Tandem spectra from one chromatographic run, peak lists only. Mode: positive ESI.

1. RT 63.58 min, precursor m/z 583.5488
300.2500 ... 18; 382.3234 ... 25; 411.4475 ... 24; 425.8333 ... 35; 474.5096 ... 31; 490.2548 ... 52; 539.5319 ... 38; 559.3167 ... 36; 565.5164 ... 56; 566.2939 ... 100

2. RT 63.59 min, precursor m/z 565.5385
95.0843 ... 25; 96.0876 ... 7; 97.1000 ... 100; 98.1033 ... 36; 109.0998 ... 17; 111.1154 ... 46; 112.1188 ... 20; 123.1153 ... 9; 125.1308 ... 8; 565.5406 ... 19

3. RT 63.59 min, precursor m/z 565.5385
149.1070 ... 26; 289.3493 ... 23; 290.3386 ... 42; 295.1516 ... 23; 307.3372 ... 65; 308.3332 ... 100; 309.3157 ... 77; 324.7983 ... 30; 509.1875 ... 26; 521.6988 ... 22

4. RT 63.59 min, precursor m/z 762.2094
184.0298 ... 68; 281.0268 ... 21; 282.0324 ... 14; 283.0124 ... 25; 431.1019 ... 15; 463.2222 ... 15; 505.1168 ... 28; 506.1456 ... 20; 507.1005 ... 24; 620.6604 ... 100

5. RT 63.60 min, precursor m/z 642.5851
265.3303 ... 8; 369.3513 ... 11; 397.4532 ... 17; 453.4183 ... 17; 467.5495 ... 9; 481.4381 ... 12; 537.7761 ... 10; 607.6768 ... 17; 624.6612 ... 100; 625.5629 ... 31

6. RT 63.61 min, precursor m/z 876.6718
184.0867 ... 25; 565.4517 ... 8; 595.3429 ... 8; 684.7531 ... 10; 694.0475 ... 7; 714.7511 ... 10; 816.5327 ... 10; 817.7434 ... 12; 858.5364 ... 100; 859.4537 ... 17

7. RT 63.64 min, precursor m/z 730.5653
184.0706 ... 15; 265.2494 ... 2; 294.3116 ... 4; 339.2846 ... 100; 364.2560 ... 4; 367.3157 ... 27; 392.2871 ... 17; 675.1959 ... 4

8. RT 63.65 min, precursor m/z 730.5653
285.3112 ... 4; 465.4219 ... 4; 475.3820 ... 4; 534.7469 ... 3; 546.4672 ... 8; 637.3794 ... 4; 675.4036 ... 100; 686.7048 ... 5; 711.6405 ... 5; 712.7117 ... 4

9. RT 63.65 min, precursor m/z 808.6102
95.0844 ... 18; 146.9796 ... 48; 164.0060 ... 26; 184.0705 ... 100; 350.3730 ... 30; 361.2686 ... 91; 389.2991 ... 38; 448.3488 ... 39; 625.5054 ... 21; 765.5562 ... 23

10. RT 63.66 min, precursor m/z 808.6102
361.3053 ... 14; 389.3818 ... 5; 392.3298 ... 6; 420.4026 ... 19; 448.3670 ... 100; 628.7056 ... 11; 646.7733 ... 5; 749.5400 ... 43; 765.6603 ... 28; 790.7697 ... 34

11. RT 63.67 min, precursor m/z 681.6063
367.3965 ... 9; 383.2983 ... 20; 417.2647 ... 10; 443.1850 ... 13; 535.5513 ... 9; 537.7025 ... 9; 557.5671 ... 8; 645.7375 ... 13; 663.5375 ... 100; 664.5301 ... 15

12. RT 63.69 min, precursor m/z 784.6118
95.0842 ... 7; 109.0995 ... 5; 184.0705 ... 62; 294.3117 ... 13; 339.2843 ... 31; 390.2715 ... 9; 392.2870 ... 14; 393.3309 ... 100; 395.3462 ... 51; 421.3613 ... 15

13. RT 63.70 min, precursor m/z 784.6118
364.2799 ... 12; 390.3101 ... 43; 392.2914 ... 100; 393.3369 ... 30; 395.3801 ... 13; 421.3758 ... 6; 446.4521 ... 34; 474.3774 ... 6; 725.6653 ... 8; 766.6869 ... 40

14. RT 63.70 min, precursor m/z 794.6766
184.0708 ... 9; 252.2653 ... 12; 264.2650 ... 100; 282.2753 ... 11; 368.3838 ... 2; 616.6304 ... 4; 632.6255 ... 2

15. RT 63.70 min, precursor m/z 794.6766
264.2295 ... 48; 368.4012 ... 3; 602.7165 ... 4; 614.6329 ... 100; 616.6623 ... 13; 632.6437 ... 27

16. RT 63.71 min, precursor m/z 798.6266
184.0592 ... 48; 265.2244 ... 33; 266.2684 ... 32; 616.7741 ... 90; 617.7788 ... 47; 618.7939 ... 100; 634.8542 ... 29; 636.6270 ... 34; 739.7216 ... 84; 780.6571 ... 27

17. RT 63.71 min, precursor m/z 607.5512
95.0844 ... 100; 96.0877 ... 41; 97.1001 ... 48; 109.0999 ... 64; 110.1032 ... 26; 111.1156 ... 18; 121.0996 ... 31; 123.1153 ... 20; 135.1150 ... 22; 607.5500 ... 18

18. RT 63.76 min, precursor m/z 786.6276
184.0037 ... 100; 392.3626 ... 10; 393.4221 ... 4; 447.4785 ... 9; 461.3423 ... 4; 488.2723 ... 17; 645.7856 ... 25; 727.7054 ... 30; 731.4114 ... 6; 768.6050 ... 13

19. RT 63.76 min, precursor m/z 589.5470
95.0844 ... 26; 97.1000 ... 100; 109.0998 ... 19; 111.1154 ... 50; 121.0995 ... 10; 123.1152 ... 9; 125.1307 ... 10; 135.1149 ... 10; 149.1305 ... 7; 589.5469 ... 11

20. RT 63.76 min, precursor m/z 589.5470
135.1254 ... 13; 177.1279 ... 15; 209.2686 ... 10; 265.2750 ... 15; 289.3143 ... 56; 307.3221 ... 100; 308.3380 ... 23; 334.2683 ... 12; 571.5856 ... 30; 572.7391 ... 12

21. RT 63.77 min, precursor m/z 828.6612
184.0524 ... 100; 185.0619 ... 16; 488.3655 ... 15; 490.2812 ... 28; 647.6618 ... 16; 648.7260 ... 9; 687.6422 ... 9; 769.5677 ... 11; 801.5652 ... 11; 810.3521 ... 16

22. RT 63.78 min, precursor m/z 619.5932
93.0684 ... 19; 95.0843 ... 59; 97.0999 ... 91; 109.0998 ... 62; 111.1153 ... 41; 121.0997 ... 28; 123.1153 ... 25; 135.1151 ... 34; 321.3114 ... 20; 619.6016 ... 100

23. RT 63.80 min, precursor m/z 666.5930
311.2899 ... 100; 339.2845 ... 11; 367.3161 ... 12; 631.5605 ... 6; 648.6198 ... 2

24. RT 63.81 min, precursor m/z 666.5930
247.3128 ... 11; 282.2690 ... 18; 284.2780 ... 25; 299.2746 ... 14; 311.3486 ... 100; 312.3337 ... 47; 327.2404 ... 18; 355.1711 ... 11; 422.3195 ... 24; 623.5920 ... 79

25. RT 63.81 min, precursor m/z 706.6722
124.9977 ... 2; 184.0706 ... 100; 185.0749 ... 3

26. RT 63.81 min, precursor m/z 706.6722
368.8353 ... 12; 453.3024 ... 12; 454.2375 ... 15; 455.4352 ... 13; 483.3878 ... 16; 523.5717 ... 12; 580.4806 ... 100; 581.4856 ... 19; 647.6577 ... 13; 690.5431 ... 13

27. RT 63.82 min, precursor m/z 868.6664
184.0014 ... 100; 464.4456 ... 4; 544.4335 ... 3; 661.7722 ... 6; 685.6385 ... 3; 770.7034 ... 2; 781.6063 ... 5; 808.6157 ... 3; 809.7604 ... 7; 850.8896 ... 4

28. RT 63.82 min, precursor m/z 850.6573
184.0861 ... 100; 526.3231 ... 6; 532.4292 ... 6; 564.7430 ... 11; 584.7861 ... 8; 643.4634 ... 10; 709.6923 ... 6; 727.5223 ... 17; 791.6968 ... 85; 807.8998 ... 21

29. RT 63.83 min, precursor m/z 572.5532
161.1070 ... 39; 243.0898 ... 42; 259.2549 ... 27; 317.2528 ... 48; 329.1511 ... 48; 414.7621 ... 19; 511.5387 ... 59; 545.5188 ... 60; 554.5204 ... 91; 555.5189 ... 100

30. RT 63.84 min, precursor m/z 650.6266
95.0847 ... 13; 264.2645 ... 16; 265.2675 ... 15; 294.2830 ... 10; 339.2848 ... 15; 340.2867 ... 13; 367.3151 ... 12; 558.5242 ... 19; 632.6266 ... 42; 650.6360 ... 100

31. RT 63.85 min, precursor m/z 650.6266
339.4179 ... 9; 340.3693 ... 5; 367.3553 ... 5; 368.2842 ... 7; 384.3583 ... 5; 558.6822 ... 19; 576.6768 ... 6; 614.5111 ... 5; 632.6428 ... 100; 633.3167 ... 6

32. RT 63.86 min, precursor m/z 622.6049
272.2184 ... 7; 282.3374 ... 11; 295.3395 ... 9; 339.2495 ... 9; 363.3737 ... 17; 382.4038 ... 7; 563.6494 ... 8; 566.3486 ... 10; 604.6077 ... 100; 605.6437 ... 12

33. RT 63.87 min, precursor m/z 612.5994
264.2124 ... 100; 366.3235 ... 7; 595.6862 ... 3

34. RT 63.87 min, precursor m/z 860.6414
91.0531 ... 6; 93.0687 ... 8; 95.0844 ... 8; 105.0684 ... 5; 119.0839 ... 6; 184.0705 ... 74; 185.0742 ... 7; 376.3882 ... 16; 387.2841 ... 100; 474.3636 ... 23

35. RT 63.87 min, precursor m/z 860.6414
184.1288 ... 17; 387.4232 ... 23; 474.4445 ... 100; 677.4459 ... 19; 699.7531 ... 17; 800.7555 ... 35; 801.7047 ... 51; 802.6940 ... 31; 822.6367 ... 18; 842.9486 ... 24

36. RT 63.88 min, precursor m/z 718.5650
184.0170 ... 100; 478.4150 ... 3; 480.4986 ... 2; 577.6215 ... 4; 699.8231 ... 2; 700.7306 ... 3

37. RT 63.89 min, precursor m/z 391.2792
113.1237 ... 3; 149.1249 ... 7; 279.1738 ... 6; 293.3347 ... 11; 294.3639 ... 100; 298.3275 ... 3; 299.2786 ... 3; 311.3672 ... 6; 313.1870 ... 2; 373.3396 ... 5

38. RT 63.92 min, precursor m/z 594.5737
213.1182 ... 6; 262.3082 ... 5; 263.0991 ... 8; 281.3175 ... 7; 310.3265 ... 100; 328.3201 ... 35; 383.3322 ... 6; 481.5839 ... 8; 576.5215 ... 6; 577.8911 ... 10

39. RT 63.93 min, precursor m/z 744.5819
184.0104 ... 100; 378.2742 ... 3; 480.5308 ... 2; 504.4262 ... 6; 603.5638 ... 33; 684.6058 ... 13; 685.5886 ... 6; 726.7224 ... 4

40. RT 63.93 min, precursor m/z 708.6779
146.9791 ... 6; 184.0706 ... 100; 185.0741 ... 25; 186.0740 ... 12; 377.7542 ... 5; 495.2623 ... 9; 551.3192 ... 11; 607.3771 ... 7; 655.1345 ... 4; 667.2292 ... 10

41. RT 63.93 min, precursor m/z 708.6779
184.0685 ... 38; 452.4149 ... 22; 580.5650 ... 25; 582.5106 ... 44; 585.6641 ... 21; 648.4698 ... 36; 663.4048 ... 37; 667.2350 ... 77; 690.6709 ... 80; 691.5831 ... 100

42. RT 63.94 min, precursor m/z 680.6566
383.3762 ... 19; 396.4449 ... 7; 407.3687 ... 6; 409.3951 ... 6; 439.4200 ... 6; 575.4972 ... 14; 622.6884 ... 7; 662.6677 ... 79; 663.6367 ... 14; 680.6637 ... 100

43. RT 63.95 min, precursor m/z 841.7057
183.9962 ... 100; 185.0811 ... 3; 656.7460 ... 4; 700.2208 ... 2; 700.8619 ... 2; 743.7574 ... 3; 754.7200 ... 3; 782.7382 ... 14; 823.7727 ... 26

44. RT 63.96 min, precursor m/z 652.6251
95.0847 ... 5; 133.0840 ... 5; 266.2806 ... 16; 284.2906 ... 39; 297.2749 ... 14; 302.3009 ... 7; 311.2904 ... 16; 368.3845 ... 15; 616.6341 ... 7; 634.6398 ... 100

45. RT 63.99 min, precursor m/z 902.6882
183.9900 ... 100; 592.5216 ... 11; 761.6783 ... 51; 762.2831 ... 5; 841.4882 ... 5; 842.6716 ... 25; 843.6995 ... 24; 884.7283 ... 13; 885.8041 ... 8; 902.6815 ... 63

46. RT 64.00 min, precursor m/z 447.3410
95.0843 ... 6; 114.1030 ... 3; 149.0211 ... 100; 160.1434 ... 3; 212.0113 ... 4; 219.1757 ... 3; 231.8360 ... 3; 349.3607 ... 56; 356.2845 ... 3; 374.3740 ... 3

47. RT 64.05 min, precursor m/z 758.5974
184.0477 ... 14; 339.3213 ... 12; 364.2845 ... 76; 367.3522 ... 27; 390.3061 ... 5; 392.3105 ... 100; 395.3882 ... 29; 420.3405 ... 61; 617.6401 ... 4; 740.6820 ... 36

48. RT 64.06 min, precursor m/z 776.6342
184.0281 ... 100; 185.0050 ... 28; 186.0226 ... 10; 392.2996 ... 2; 591.6207 ... 19; 635.6283 ... 10; 652.6505 ... 5

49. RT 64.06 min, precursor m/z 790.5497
183.9694 ... 100; 185.0481 ... 15; 186.0425 ... 32; 275.2456 ... 7; 643.7234 ... 10; 644.7441 ... 17; 666.9531 ... 67; 746.7355 ... 5; 765.2109 ... 14; 773.0795 ... 8

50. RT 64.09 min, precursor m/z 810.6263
146.9796 ... 38; 184.0705 ... 65; 264.2647 ... 28; 337.2689 ... 100; 339.2844 ... 12; 419.3461 ... 17; 421.3615 ... 15; 474.3632 ... 16; 605.5829 ... 19; 751.5518 ... 42

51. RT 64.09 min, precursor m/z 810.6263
264.2849 ... 5; 449.3970 ... 6; 474.3885 ... 37; 627.5602 ... 5; 630.7592 ... 54; 632.7834 ... 7; 648.7443 ... 26; 669.8467 ... 8; 751.6771 ... 100; 792.6652 ... 8

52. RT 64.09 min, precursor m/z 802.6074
184.0910 ... 100; 185.0968 ... 17; 186.0617 ... 6; 532.6208 ... 2; 661.6610 ... 89; 759.7629 ... 4; 784.8456 ... 2

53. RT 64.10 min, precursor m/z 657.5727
95.0843 ... 22; 121.0995 ... 16; 131.0837 ... 18; 145.0990 ... 17; 159.1144 ... 17; 173.1298 ... 16; 201.1607 ... 30; 215.1761 ... 25; 295.2378 ... 18; 313.2481 ... 100

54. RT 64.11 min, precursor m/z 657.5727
215.0820 ... 8; 295.1730 ... 16; 313.1746 ... 53; 369.3232 ... 7; 387.2686 ... 58; 389.2756 ... 73; 565.5063 ... 7; 583.6223 ... 6; 601.5287 ... 6; 639.5652 ... 100

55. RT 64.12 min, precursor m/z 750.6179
184.0277 ... 65; 315.1909 ... 44; 345.1518 ... 56; 481.1335 ... 38; 554.3062 ... 46; 605.6650 ... 100; 626.4789 ... 52; 627.6220 ... 78; 688.6268 ... 36; 732.5836 ... 32

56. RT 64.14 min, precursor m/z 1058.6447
426.1738 ... 17; 428.3046 ... 17; 749.0969 ... 17; 818.7872 ... 18; 999.8734 ... 17; 1002.8196 ... 32; 1020.6447 ... 39; 1022.7596 ... 100; 1040.7341 ... 24; 1041.8364 ... 25

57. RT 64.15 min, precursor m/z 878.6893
184.0223 ... 100; 546.5502 ... 3; 592.5448 ... 3; 695.7620 ... 20; 737.6934 ... 14; 779.9719 ... 3; 818.9412 ... 12; 819.6610 ... 60; 820.5643 ... 8; 860.7010 ... 9

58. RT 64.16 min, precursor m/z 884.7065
431.1551 ... 32; 488.3869 ... 100; 545.2773 ... 25; 546.3925 ... 68; 599.5023 ... 30; 782.5199 ... 29; 800.9255 ... 27; 825.5735 ... 59; 841.5638 ... 32; 866.2173 ... 71

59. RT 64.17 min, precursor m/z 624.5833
283.1553 ... 3; 284.3150 ... 4; 302.3295 ... 4; 338.3329 ... 5; 340.2951 ... 4; 368.2637 ... 4; 568.3395 ... 5; 606.6222 ... 100; 607.5008 ... 5; 608.4749 ... 3

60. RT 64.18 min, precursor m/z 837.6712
146.9797 ... 18; 184.0706 ... 55; 615.6175 ... 2; 654.6052 ... 13; 655.6102 ... 100; 778.5952 ... 3; 779.6012 ... 44

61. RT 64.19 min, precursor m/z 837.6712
184.1366 ... 4; 655.6157 ... 5; 658.7601 ... 8; 676.8066 ... 4; 778.8036 ... 12; 779.6643 ... 100; 780.4596 ... 4

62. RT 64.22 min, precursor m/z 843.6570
183.9957 ... 100; 185.0466 ... 18; 245.1521 ... 7; 279.1225 ... 4; 561.3145 ... 7; 577.4247 ... 8; 786.9967 ... 10; 816.3643 ... 4; 825.7898 ... 19; 827.1477 ... 5

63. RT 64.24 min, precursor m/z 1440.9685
626.6440 ... 40; 666.7631 ... 53; 693.3632 ... 43; 720.9510 ... 87; 721.7344 ... 58; 748.6771 ... 44; 776.9851 ... 36; 1299.8365 ... 100; 1412.9136 ... 40; 1423.7451 ... 66

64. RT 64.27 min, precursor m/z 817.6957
184.0059 ... 100; 184.9858 ... 22; 186.0900 ... 8; 799.7424 ... 29

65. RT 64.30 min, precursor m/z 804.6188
184.0107 ... 47; 184.9917 ... 12; 186.0611 ... 5; 619.6846 ... 5; 661.6990 ... 9; 662.6278 ... 10; 663.6464 ... 100; 680.7562 ... 8; 761.6407 ... 2; 786.7876 ... 4

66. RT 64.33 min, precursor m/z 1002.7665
660.7526 ... 70; 695.6669 ... 38; 697.8306 ... 32; 739.7935 ... 31; 942.2502 ... 100; 943.2434 ... 70; 972.9954 ... 33; 984.1869 ... 63; 985.0042 ... 97; 986.0186 ... 36

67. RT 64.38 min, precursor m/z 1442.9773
822.7188 ... 56; 839.7334 ... 60; 852.2950 ... 43; 868.6263 ... 38; 869.4979 ... 85; 1018.4802 ... 52; 1187.0774 ... 57; 1197.9548 ... 35; 1383.1849 ... 100; 1425.1643 ... 71

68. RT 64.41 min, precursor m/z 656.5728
95.0843 ... 15; 109.0998 ... 14; 123.1152 ... 4; 183.1716 ... 19; 262.2491 ... 8; 264.2647 ... 5; 290.2799 ... 7; 411.3414 ... 14; 439.3722 ... 100; 467.4023 ... 13

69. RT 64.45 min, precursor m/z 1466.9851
184.0705 ... 100; 495.5921 ... 7; 574.7946 ... 7; 661.5723 ... 10; 678.0723 ... 7; 1210.8599 ... 7; 1262.8884 ... 10; 1269.7643 ... 8; 1298.4895 ... 17; 1373.8497 ... 7

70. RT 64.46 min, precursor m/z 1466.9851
718.7595 ... 49; 720.5406 ... 100; 721.6900 ... 39; 746.6157 ... 83; 747.7696 ... 59; 748.6903 ... 63; 774.7705 ... 34; 775.7883 ... 19; 903.8453 ... 18; 1408.2367 ... 18

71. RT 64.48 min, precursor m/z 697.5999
120.8508 ... 3; 208.7861 ... 3; 288.2722 ... 3; 311.2901 ... 100; 312.2936 ... 74; 326.8129 ... 4; 351.9198 ... 3; 392.1677 ... 3; 547.4412 ... 4; 551.6235 ... 7

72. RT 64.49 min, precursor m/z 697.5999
311.2995 ... 44; 359.3117 ... 4; 401.0683 ... 4; 445.4352 ... 3; 528.6287 ... 3; 653.3452 ... 5; 669.0202 ... 3; 678.5473 ... 8; 679.7158 ... 23; 697.6099 ... 100

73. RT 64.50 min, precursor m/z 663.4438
95.0843 ... 100; 96.0877 ... 29; 97.0999 ... 57; 109.0997 ... 71; 111.1154 ... 37; 121.0996 ... 38; 123.1150 ... 34; 135.1149 ... 35; 495.2583 ... 61; 551.3193 ... 36

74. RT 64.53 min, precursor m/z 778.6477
124.9981 ... 3; 146.9796 ... 8; 184.0706 ... 100; 185.0742 ... 25; 186.0749 ... 10; 654.6062 ... 34

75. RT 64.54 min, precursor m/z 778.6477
183.9808 ... 10; 185.0146 ... 3; 654.6451 ... 100

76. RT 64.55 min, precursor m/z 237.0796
116.9664 ... 52; 134.9767 ... 7; 152.9869 ... 2; 195.0332 ... 100; 237.0796 ... 13

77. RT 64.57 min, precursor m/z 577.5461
93.0687 ... 9; 95.0843 ... 59; 97.0999 ... 100; 109.0997 ... 38; 111.1154 ... 47; 121.0996 ... 19; 123.1152 ... 19; 125.1308 ... 9; 135.1149 ... 17; 149.1304 ... 9

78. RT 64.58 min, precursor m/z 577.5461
266.1858 ... 83; 267.1641 ... 70; 295.3418 ... 80; 454.4211 ... 84; 466.3283 ... 56; 486.9254 ... 52; 522.5344 ... 89; 559.4572 ... 100; 561.4237 ... 58; 571.1132 ... 46

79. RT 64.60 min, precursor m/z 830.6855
183.9888 ... 100; 185.0212 ... 18; 185.9854 ... 7; 645.6050 ... 2; 687.7505 ... 4; 688.7220 ... 6; 689.6600 ... 51; 771.6650 ... 4; 787.6487 ... 3; 812.6058 ... 8

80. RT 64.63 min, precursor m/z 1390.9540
854.8788 ... 40; 926.2107 ... 49; 1150.0731 ... 49; 1187.9146 ... 41; 1310.8422 ... 34; 1334.1746 ... 53; 1354.2584 ... 40; 1355.1646 ... 35; 1372.4707 ... 100; 1376.1393 ... 41

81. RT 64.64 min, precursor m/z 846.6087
314.2693 ... 25; 464.3852 ... 23; 521.9396 ... 25; 633.6746 ... 29; 634.5217 ... 25; 703.4531 ... 23; 787.6958 ... 100; 817.7974 ... 24; 828.2201 ... 24; 837.9930 ... 63

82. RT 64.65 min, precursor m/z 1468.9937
693.6529 ... 24; 720.7411 ... 54; 748.6931 ... 100; 749.7931 ... 31; 870.4917 ... 38; 877.7183 ... 75; 896.5714 ... 33; 902.8557 ... 24; 1410.3340 ... 38; 1451.2393 ... 31

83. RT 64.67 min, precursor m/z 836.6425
146.9796 ... 13; 614.6143 ... 2; 632.6250 ... 2; 654.6061 ... 100; 778.5976 ... 43

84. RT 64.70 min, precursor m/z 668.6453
325.3467 ... 16; 329.1638 ... 6; 341.4063 ... 11; 368.2090 ... 27; 412.3046 ... 22; 440.4529 ... 57; 608.6733 ... 13; 625.6548 ... 14; 636.3717 ... 12; 650.6794 ... 100

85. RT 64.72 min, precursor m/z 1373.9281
555.5900 ... 28; 636.9080 ... 27; 679.6266 ... 41; 756.4669 ... 39; 823.7515 ... 22; 1007.8674 ... 26; 1313.9928 ... 40; 1338.4304 ... 34; 1342.4769 ... 46; 1356.0604 ... 100

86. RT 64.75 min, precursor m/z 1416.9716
822.5521 ... 27; 837.6022 ... 34; 1048.6770 ... 33; 1067.0757 ... 33; 1204.3436 ... 28; 1355.9177 ... 28; 1359.4600 ... 50; 1361.8678 ... 38; 1399.0177 ... 100; 1408.7368 ... 32

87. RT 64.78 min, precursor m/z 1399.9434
792.5325 ... 70; 797.7119 ... 72; 823.5712 ... 93; 824.5525 ... 84; 839.8679 ... 81; 851.5663 ... 67; 881.5504 ... 73; 1145.7775 ... 100; 1380.9922 ... 78; 1383.0774 ... 66

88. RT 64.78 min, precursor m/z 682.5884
95.0843 ... 42; 109.0997 ... 40; 127.1100 ... 43; 183.1715 ... 18; 383.3101 ... 98; 411.3410 ... 61; 437.3558 ... 50; 465.3870 ... 66; 493.4177 ... 45; 521.4482 ... 100

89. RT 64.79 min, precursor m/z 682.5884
360.3545 ... 65; 364.2177 ... 42; 368.3282 ... 46; 442.3018 ... 41; 551.2380 ... 52; 610.3884 ... 100; 639.8546 ... 48; 663.8372 ... 45; 664.7780 ... 74; 680.4582 ... 42

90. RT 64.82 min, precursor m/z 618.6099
250.2496 ... 7; 252.2652 ... 15; 264.2648 ... 100; 278.2805 ... 2; 282.2751 ... 20; 354.3682 ... 2

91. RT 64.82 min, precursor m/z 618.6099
250.2280 ... 4; 252.2572 ... 2; 264.2306 ... 69; 282.2621 ... 7; 354.3810 ... 6; 588.6446 ... 16; 600.6193 ... 100; 601.3360 ... 2

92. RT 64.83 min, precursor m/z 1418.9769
561.6088 ... 49; 817.5471 ... 49; 825.6140 ... 59; 831.5448 ... 49; 843.4308 ... 51; 854.5347 ... 74; 871.5448 ... 70; 898.6268 ... 100; 1366.8680 ... 54; 1387.8082 ... 53

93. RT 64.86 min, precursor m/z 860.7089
184.0705 ... 100; 185.0743 ... 10; 186.0751 ... 3; 387.2840 ... 14; 476.9069 ... 2; 502.9005 ... 2; 584.2588 ... 2

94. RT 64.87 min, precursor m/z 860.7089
456.4352 ... 61; 474.4828 ... 89; 627.2017 ... 46; 719.1243 ... 61; 801.7244 ... 48; 802.7688 ... 100; 817.5416 ... 59; 830.4926 ... 73; 842.8104 ... 46; 851.3711 ... 78

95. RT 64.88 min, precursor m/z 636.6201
250.2822 ... 8; 283.2980 ... 16; 309.2423 ... 6; 368.3424 ... 7; 408.1848 ... 5; 576.3695 ... 6; 578.4518 ... 10; 581.2994 ... 44; 618.6498 ... 100; 619.5409 ... 7

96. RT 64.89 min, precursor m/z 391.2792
113.1544 ... 6; 215.0716 ... 6; 261.0789 ... 9; 293.3461 ... 43; 294.3210 ... 100; 299.3044 ... 13; 329.1888 ... 9; 348.9391 ... 6; 363.4437 ... 9; 378.2297 ... 8

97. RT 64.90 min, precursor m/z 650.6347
266.3085 ... 3; 282.3208 ... 2; 284.3306 ... 14; 302.3041 ... 5; 614.7355 ... 4; 632.6716 ... 100

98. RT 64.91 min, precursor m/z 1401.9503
943.3472 ... 78; 977.8027 ... 47; 999.7999 ... 42; 1018.1335 ... 42; 1262.9966 ... 44; 1342.2738 ... 41; 1357.9437 ... 40; 1364.9880 ... 100; 1383.3157 ... 88; 1384.0941 ... 93

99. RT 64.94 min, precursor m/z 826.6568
184.0365 ... 100; 504.4799 ... 4; 558.6351 ... 3; 560.5131 ... 5; 621.7991 ... 2; 766.7355 ... 12; 767.6245 ... 52; 817.1667 ... 2

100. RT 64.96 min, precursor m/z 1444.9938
825.3574 ... 55; 844.5612 ... 51; 851.4081 ... 64; 852.4440 ... 63; 853.4839 ... 77; 869.5848 ... 100; 870.4746 ... 75; 871.6547 ... 96; 897.6361 ... 46; 898.5581 ... 64

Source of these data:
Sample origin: Homo sapiens
MS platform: LTQ Orbitrap Velos
Strain: Calu-3
Treatment: pandemic H1N1 influenza virus (Cal04)
Extract: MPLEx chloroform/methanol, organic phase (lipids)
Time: 24 h
Material: cultured lung cells, lipid extract
Method: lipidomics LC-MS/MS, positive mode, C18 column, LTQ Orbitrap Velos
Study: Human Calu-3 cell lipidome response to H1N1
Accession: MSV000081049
